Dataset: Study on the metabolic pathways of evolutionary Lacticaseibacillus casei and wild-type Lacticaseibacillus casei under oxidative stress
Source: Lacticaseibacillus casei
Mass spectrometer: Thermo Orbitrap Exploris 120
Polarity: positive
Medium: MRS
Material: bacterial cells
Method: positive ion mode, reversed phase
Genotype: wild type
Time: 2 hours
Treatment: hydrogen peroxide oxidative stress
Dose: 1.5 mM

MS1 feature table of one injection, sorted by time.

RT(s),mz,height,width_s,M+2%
41,325.044,2.1e6,1,-
41,275.135,1.2e7,2,-
41,319.161,1.0e7,2,-
41,130.602,1.0e7,2,-
41,100.592,9.6e6,1,-
41,269.161,9.4e6,2,-
41,135.084,8.7e6,2,-
41,318.130,8.0e6,2,-
41,260.197,7.3e6,3,-
41,209.092,7.2e6,1,-
41,306.130,5.2e6,2,-
41,232.129,5.0e6,2,-
41,156.077,4.9e6,7,-
41,278.135,3.8e6,3,-
41,216.098,3.2e6,2,-
41,366.667,2.8e6,2,-
41,320.109,2.7e6,1,-
41,177.958,2.2e6,2,-
41,373.925,2.1e6,1,-
41,123.594,2.1e6,1,-
41,265.023,2.0e6,2,-
41,254.087,2.0e6,1,-
41,335.156,1.9e6,2,-
42,400.231,1.3e7,2,-
42,436.715,1.2e7,2,-
42,112.051,1.1e7,2,-
42,375.151,1.0e7,2,-
42,416.196,1.0e7,1,-
42,238.618,9.0e6,1,-
42,248.124,7.6e6,3,-
42,212.105,6.7e6,2,-
42,408.234,6.2e6,2,-
42,329.193,5.8e6,2,-
42,272.172,5.7e6,2,-
42,128.071,4.8e6,2,-
42,187.624,4.7e6,2,-
42,144.102,4.6e6,2,-
42,498.231,4.2e6,1,-
42,305.146,3.8e6,2,-
42,146.081,2.5e6,4,-
